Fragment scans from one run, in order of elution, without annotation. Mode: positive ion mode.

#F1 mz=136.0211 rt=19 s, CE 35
```text
mz=82.0001 int=39
mz=136.0213 int=1000
```

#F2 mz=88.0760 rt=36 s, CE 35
```text
mz=70.0657 int=233
mz=88.0761 int=1000
```

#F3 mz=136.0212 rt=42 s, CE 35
```text
mz=91.0549 int=35
mz=101.0907 int=29
mz=136.0214 int=1000
```

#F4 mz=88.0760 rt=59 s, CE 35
```text
mz=70.0657 int=285
mz=88.0760 int=1000
```

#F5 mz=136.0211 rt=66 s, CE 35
```text
mz=68.9760 int=25
mz=136.0214 int=1000
```

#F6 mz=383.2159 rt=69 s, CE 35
```text
mz=51.8181 int=39
mz=70.5771 int=46
mz=81.2041 int=45
mz=138.2757 int=61
mz=155.8528 int=56
mz=193.1332 int=1000
mz=226.6953 int=54
mz=373.2057 int=59
```

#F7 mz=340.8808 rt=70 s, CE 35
```text
mz=54.6839 int=31
mz=59.2796 int=31
mz=73.7557 int=33
mz=87.2830 int=34
mz=91.2261 int=58
mz=92.3214 int=33
mz=128.9535 int=1000
mz=268.2701 int=42
mz=338.6208 int=39
```

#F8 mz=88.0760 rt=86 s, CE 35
```text
mz=70.0656 int=250
mz=88.0761 int=1000
```

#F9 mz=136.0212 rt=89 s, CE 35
```text
mz=68.9491 int=30
mz=91.0548 int=36
mz=136.0213 int=1000
```

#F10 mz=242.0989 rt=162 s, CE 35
```text
mz=83.0611 int=93
mz=112.0369 int=140
mz=131.0668 int=99
mz=163.0363 int=106
mz=224.0892 int=177
mz=235.2922 int=92
mz=242.0981 int=1000
```

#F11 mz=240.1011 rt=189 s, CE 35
```text
mz=194.1362 int=5
mz=240.1015 int=1000
```

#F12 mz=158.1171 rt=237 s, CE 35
```text
mz=158.0907 int=6
mz=158.1174 int=1000
mz=158.1447 int=6
```

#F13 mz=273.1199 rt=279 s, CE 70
```text
mz=74.0968 int=407
mz=79.9906 int=36
mz=96.9693 int=63
mz=112.0525 int=106
mz=116.8488 int=37
mz=130.0626 int=692
mz=149.9759 int=44
mz=156.0418 int=1000
```

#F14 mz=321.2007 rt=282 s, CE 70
```text
mz=60.0814 int=61
mz=85.0288 int=1000
```

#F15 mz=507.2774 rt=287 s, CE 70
```text
mz=74.0970 int=111
mz=130.0626 int=234
mz=145.0684 int=31
mz=156.0417 int=1000
mz=240.7300 int=40
mz=246.1516 int=33
mz=433.0088 int=35
mz=445.2265 int=31
```

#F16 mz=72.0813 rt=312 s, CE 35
```text
mz=56.0502 int=22
mz=57.0580 int=274
mz=72.0813 int=1000
```

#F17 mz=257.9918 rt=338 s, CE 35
```text
mz=58.0660 int=364
mz=74.0101 int=384
mz=120.9792 int=374
mz=140.0683 int=1000
mz=183.1982 int=309
```

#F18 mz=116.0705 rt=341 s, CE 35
```text
mz=70.0657 int=1000
mz=116.0706 int=292
```

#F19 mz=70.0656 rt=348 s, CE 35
```text
mz=68.0501 int=16
mz=70.0657 int=1000
```

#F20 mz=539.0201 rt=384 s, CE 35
```text
mz=163.9775 int=1000
```

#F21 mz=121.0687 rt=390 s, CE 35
```text
mz=59.9793 int=453
mz=63.0489 int=542
mz=63.9407 int=491
mz=81.0705 int=1000
mz=95.0862 int=729
```

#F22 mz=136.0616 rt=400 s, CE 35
```text
mz=119.0351 int=11
mz=136.0616 int=1000
```

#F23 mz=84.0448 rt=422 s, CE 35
```text
mz=56.0502 int=52
mz=84.0448 int=1000
```

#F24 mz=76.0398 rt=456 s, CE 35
```text
mz=52.7082 int=175
mz=63.0632 int=182
mz=76.0397 int=1000
```

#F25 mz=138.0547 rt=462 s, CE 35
```text
mz=55.0616 int=97
mz=56.9591 int=98
mz=81.9021 int=104
mz=96.0450 int=255
mz=105.1392 int=120
mz=138.0551 int=1000
```

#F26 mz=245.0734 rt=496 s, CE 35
```text
mz=87.0800 int=150
mz=125.1079 int=219
mz=163.9765 int=147
mz=165.1884 int=159
mz=245.0743 int=1000
```

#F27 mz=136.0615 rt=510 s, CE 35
```text
mz=119.0353 int=22
mz=136.0616 int=1000
```

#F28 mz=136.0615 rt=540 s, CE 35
```text
mz=104.0443 int=26
mz=136.0616 int=1000
```

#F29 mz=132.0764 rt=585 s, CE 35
```text
mz=86.0968 int=386
mz=90.0553 int=1000
mz=91.0548 int=363
mz=132.0770 int=719
```

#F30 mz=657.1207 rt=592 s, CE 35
```text
mz=120.0036 int=209
mz=174.0138 int=177
mz=189.0248 int=1000
mz=217.0570 int=184
mz=220.9962 int=197
mz=225.0246 int=176
mz=254.9845 int=441
mz=300.0569 int=499
mz=301.0415 int=570
mz=318.0684 int=790
mz=332.0293 int=189
mz=350.0399 int=568
mz=352.0560 int=301
mz=384.0285 int=700
```

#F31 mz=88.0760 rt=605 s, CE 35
```text
mz=70.0657 int=261
mz=88.0761 int=1000
```

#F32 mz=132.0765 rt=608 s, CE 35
```text
mz=61.9574 int=125
mz=86.0968 int=229
mz=90.0553 int=1000
mz=91.0547 int=195
mz=132.0771 int=823
```

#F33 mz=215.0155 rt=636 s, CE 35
```text
mz=52.0757 int=169
mz=128.0290 int=226
mz=215.0167 int=1000
```

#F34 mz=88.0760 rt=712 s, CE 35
```text
mz=70.0657 int=254
mz=88.0760 int=1000
```

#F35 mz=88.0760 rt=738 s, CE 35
```text
mz=70.0657 int=236
mz=88.0761 int=1000
```

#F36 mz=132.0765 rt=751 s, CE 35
```text
mz=86.1063 int=148
mz=90.0554 int=1000
mz=132.0770 int=736
```

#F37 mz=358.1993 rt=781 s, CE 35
```text
mz=212.0948 int=1000
```

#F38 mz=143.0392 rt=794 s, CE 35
```text
mz=97.0079 int=163
mz=102.0133 int=46
mz=120.0236 int=1000
mz=143.0393 int=502
```

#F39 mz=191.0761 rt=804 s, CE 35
```text
mz=50.9910 int=72
mz=84.0815 int=161
mz=130.0868 int=169
mz=163.0578 int=172
mz=191.0765 int=1000
```

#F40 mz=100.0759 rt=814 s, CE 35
```text
mz=83.0859 int=76
mz=100.0760 int=1000
```

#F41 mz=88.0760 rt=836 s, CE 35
```text
mz=70.0657 int=272
mz=88.0761 int=1000
```

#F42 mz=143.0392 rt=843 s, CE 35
```text
mz=97.0078 int=131
mz=102.0135 int=66
mz=120.0235 int=1000
mz=143.0393 int=616
```

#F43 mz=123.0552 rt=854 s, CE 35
```text
mz=81.0705 int=300
mz=123.0553 int=1000
```

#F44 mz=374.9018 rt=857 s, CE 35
```text
mz=54.5968 int=542
mz=78.7601 int=578
mz=91.2251 int=1000
mz=94.6705 int=683
mz=99.1948 int=636
mz=151.2618 int=630
mz=156.9446 int=601
```

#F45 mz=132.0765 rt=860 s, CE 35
```text
mz=51.4104 int=43
mz=52.6163 int=48
mz=76.2522 int=53
mz=77.1373 int=55
mz=90.0554 int=1000
mz=121.6206 int=60
mz=132.0764 int=620
```

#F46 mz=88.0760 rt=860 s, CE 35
```text
mz=70.0657 int=272
mz=88.0761 int=1000
```

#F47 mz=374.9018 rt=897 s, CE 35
```text
mz=77.0844 int=594
mz=95.1139 int=663
mz=333.7867 int=637
mz=338.8816 int=1000
```

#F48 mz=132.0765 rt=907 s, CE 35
```text
mz=86.0970 int=331
mz=90.0555 int=1000
mz=91.0548 int=312
mz=132.0767 int=665
```

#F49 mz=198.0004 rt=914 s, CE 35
```text
mz=56.3489 int=88
mz=66.5249 int=81
mz=91.2232 int=104
mz=95.0610 int=104
mz=163.6589 int=102
mz=174.9850 int=973
mz=198.0006 int=1000
```

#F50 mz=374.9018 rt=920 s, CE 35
```text
mz=216.2698 int=480
mz=229.1403 int=518
mz=304.6947 int=500
mz=338.8820 int=1000
```

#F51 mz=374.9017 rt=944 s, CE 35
```text
mz=52.8550 int=595
mz=53.7252 int=674
mz=55.3925 int=755
mz=63.2863 int=651
mz=91.2220 int=1000
mz=101.3498 int=824
mz=104.3229 int=855
mz=108.7221 int=784
mz=198.5610 int=871
mz=338.8813 int=900
```

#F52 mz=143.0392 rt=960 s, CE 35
```text
mz=78.9973 int=35
mz=97.0078 int=148
mz=102.0127 int=74
mz=120.0236 int=1000
mz=143.0394 int=657
```

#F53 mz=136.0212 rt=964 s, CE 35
```text
mz=73.9235 int=28
mz=136.0214 int=1000
```

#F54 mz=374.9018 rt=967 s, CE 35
```text
mz=59.5066 int=529
mz=65.7220 int=531
mz=77.7477 int=625
mz=219.1195 int=808
mz=328.3665 int=714
mz=338.8839 int=1000
```

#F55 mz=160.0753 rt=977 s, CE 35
```text
mz=60.0814 int=467
mz=85.0286 int=244
mz=102.0916 int=320
mz=103.0392 int=1000
```

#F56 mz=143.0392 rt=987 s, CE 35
```text
mz=97.0079 int=161
mz=102.0132 int=63
mz=120.0236 int=1000
mz=143.0394 int=543
```

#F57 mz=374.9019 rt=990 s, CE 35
```text
mz=68.5142 int=661
mz=72.6652 int=791
mz=87.0686 int=738
mz=105.7802 int=835
mz=113.0496 int=831
mz=113.3490 int=832
mz=117.5338 int=776
mz=155.4300 int=760
mz=170.6882 int=860
mz=178.3612 int=785
mz=338.8842 int=1000
```

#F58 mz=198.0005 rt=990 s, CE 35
```text
mz=91.0326 int=56
mz=152.1073 int=86
mz=156.9740 int=81
mz=174.9848 int=960
mz=194.8693 int=62
mz=198.0005 int=1000
```

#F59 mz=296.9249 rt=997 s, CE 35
```text
mz=240.7598 int=138
mz=278.9154 int=1000
mz=280.3268 int=172
mz=296.9257 int=249
```

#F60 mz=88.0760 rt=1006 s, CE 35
```text
mz=70.0657 int=249
mz=88.0761 int=1000
```

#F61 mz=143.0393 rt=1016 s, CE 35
```text
mz=97.0079 int=181
mz=102.0130 int=56
mz=120.0236 int=1000
mz=143.0394 int=677
```

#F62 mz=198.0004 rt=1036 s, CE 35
```text
mz=76.3883 int=63
mz=91.2252 int=83
mz=152.1065 int=71
mz=165.4364 int=64
mz=174.9846 int=1000
mz=198.0004 int=920
```

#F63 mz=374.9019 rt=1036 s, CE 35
```text
mz=74.3554 int=456
mz=91.2257 int=1000
mz=151.9556 int=618
mz=191.5786 int=562
mz=338.8847 int=760
mz=359.0255 int=615
```

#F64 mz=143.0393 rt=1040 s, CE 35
```text
mz=78.9974 int=34
mz=97.0079 int=156
mz=102.0129 int=79
mz=120.0236 int=1000
mz=143.0394 int=575
```

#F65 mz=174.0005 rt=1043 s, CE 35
```text
mz=54.9081 int=394
mz=77.8718 int=454
mz=138.1222 int=419
mz=170.0271 int=503
mz=174.0009 int=1000
```

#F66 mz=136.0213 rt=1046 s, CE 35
```text
mz=108.9254 int=32
mz=136.0213 int=1000
```

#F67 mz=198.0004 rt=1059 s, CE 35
```text
mz=152.1085 int=55
mz=174.9847 int=863
mz=198.0007 int=1000
```

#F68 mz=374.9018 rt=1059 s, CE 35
```text
mz=53.1394 int=429
mz=56.4497 int=439
mz=67.6080 int=470
mz=75.9462 int=452
mz=84.4545 int=482
mz=91.2246 int=1000
mz=338.8843 int=908
```

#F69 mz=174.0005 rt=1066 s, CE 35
```text
mz=54.2001 int=187
mz=58.6518 int=204
mz=63.2377 int=208
mz=65.2526 int=231
mz=68.5074 int=258
mz=70.0658 int=233
mz=72.4180 int=255
mz=76.7173 int=212
mz=78.6391 int=220
mz=79.5198 int=239
mz=94.7207 int=294
mz=102.2454 int=254
mz=156.9746 int=238
mz=174.0014 int=1000
```

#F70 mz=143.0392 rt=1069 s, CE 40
```text
mz=78.9974 int=34
mz=97.0078 int=247
mz=102.0130 int=63
mz=120.0236 int=1000
mz=143.0394 int=569
```

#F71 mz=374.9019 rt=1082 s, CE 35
```text
mz=56.6648 int=673
mz=57.4776 int=524
mz=62.7634 int=635
mz=91.2239 int=1000
mz=128.2054 int=680
mz=153.5895 int=687
mz=165.5204 int=667
mz=202.0274 int=708
mz=258.4624 int=696
mz=265.8703 int=717
mz=338.8823 int=1000
```

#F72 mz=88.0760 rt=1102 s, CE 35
```text
mz=70.0657 int=246
mz=88.0761 int=1000
```

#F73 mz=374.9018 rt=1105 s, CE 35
```text
mz=100.0039 int=520
mz=124.0812 int=552
mz=338.8845 int=1000
mz=340.1997 int=576
mz=352.9785 int=587
mz=366.4029 int=640
```

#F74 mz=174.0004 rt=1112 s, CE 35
```text
mz=109.9344 int=181
mz=174.0009 int=1000
```

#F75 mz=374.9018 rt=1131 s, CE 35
```text
mz=50.4138 int=407
mz=55.3730 int=410
mz=70.0613 int=490
mz=77.6360 int=545
mz=91.2241 int=587
mz=98.6043 int=503
mz=137.4866 int=623
mz=145.0100 int=534
mz=338.8822 int=1000
```

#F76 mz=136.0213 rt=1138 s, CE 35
```text
mz=136.0214 int=1000
mz=136.0616 int=389
mz=136.0754 int=58
mz=136.1116 int=57
```

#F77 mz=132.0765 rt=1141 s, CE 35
```text
mz=51.0430 int=637
mz=60.9682 int=669
mz=63.9599 int=660
mz=76.9577 int=674
mz=77.1024 int=777
mz=80.9013 int=726
mz=91.0551 int=1000
mz=96.0350 int=705
mz=100.1014 int=630
mz=103.1199 int=664
mz=113.9064 int=705
mz=122.9445 int=939
mz=126.9435 int=740
mz=128.1209 int=690
```

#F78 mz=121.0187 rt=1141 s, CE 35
```text
mz=62.7271 int=220
mz=68.7370 int=211
mz=80.0500 int=293
mz=81.0704 int=1000
mz=95.0860 int=454
```

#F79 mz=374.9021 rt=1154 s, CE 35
```text
mz=54.6057 int=584
mz=64.4418 int=579
mz=92.8275 int=737
mz=99.4887 int=626
mz=103.5805 int=724
mz=118.5263 int=660
mz=151.5039 int=673
mz=170.3543 int=652
mz=200.9962 int=607
mz=338.8823 int=1000
mz=347.2802 int=755
```

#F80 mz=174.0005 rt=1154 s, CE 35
```text
mz=50.3463 int=179
mz=60.3603 int=231
mz=84.6670 int=216
mz=174.0013 int=1000
```

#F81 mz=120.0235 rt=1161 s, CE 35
```text
mz=74.0606 int=37
mz=78.9973 int=46
mz=97.0078 int=460
mz=102.0915 int=96
mz=120.0235 int=1000
```

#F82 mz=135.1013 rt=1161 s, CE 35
```text
mz=69.0851 int=722
mz=117.8449 int=1000
```

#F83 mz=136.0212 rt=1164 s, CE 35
```text
mz=55.9548 int=24
mz=58.0763 int=22
mz=136.0213 int=1000
```

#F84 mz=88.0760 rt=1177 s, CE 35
```text
mz=70.0656 int=219
mz=88.0760 int=1000
```

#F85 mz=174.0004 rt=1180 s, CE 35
```text
mz=88.8485 int=225
mz=90.6163 int=230
mz=142.2419 int=259
mz=174.0010 int=1000
```

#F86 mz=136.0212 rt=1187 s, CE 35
```text
mz=91.0545 int=47
mz=104.0855 int=20
mz=136.0214 int=1000
```

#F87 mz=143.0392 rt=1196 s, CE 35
```text
mz=78.9974 int=35
mz=97.0078 int=154
mz=102.0129 int=49
mz=120.0236 int=1000
mz=143.0393 int=618
```

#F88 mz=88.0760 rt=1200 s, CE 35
```text
mz=70.0657 int=232
mz=88.0761 int=1000
```

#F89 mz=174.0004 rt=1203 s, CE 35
```text
mz=91.7395 int=198
mz=104.5088 int=172
mz=140.2956 int=209
mz=143.5896 int=186
mz=160.5816 int=257
mz=174.0004 int=1000
```

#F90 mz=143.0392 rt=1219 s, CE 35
```text
mz=97.0079 int=155
mz=102.0126 int=59
mz=120.0235 int=1000
mz=143.0393 int=618
```

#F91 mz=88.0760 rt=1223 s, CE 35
```text
mz=70.0657 int=242
mz=71.9531 int=12
mz=88.0761 int=1000
```

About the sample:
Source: Mus musculus
MS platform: Thermo Q Exactive Orbitrap
Preparation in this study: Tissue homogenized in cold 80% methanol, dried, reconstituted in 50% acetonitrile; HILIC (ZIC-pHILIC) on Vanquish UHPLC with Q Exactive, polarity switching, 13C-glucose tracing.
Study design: Atlas of fetal mouse metabolism during mid-to-late gestation in normal and diabetic (Akita) pregnancy using 13C-glucose infusion. Fetal tissues were harvested at several embryonic days and infusion time points. This dataset covers placenta samples from wild type and Akita dams.
Genotype: Akita (diabetic dam)
Material: placenta
Method: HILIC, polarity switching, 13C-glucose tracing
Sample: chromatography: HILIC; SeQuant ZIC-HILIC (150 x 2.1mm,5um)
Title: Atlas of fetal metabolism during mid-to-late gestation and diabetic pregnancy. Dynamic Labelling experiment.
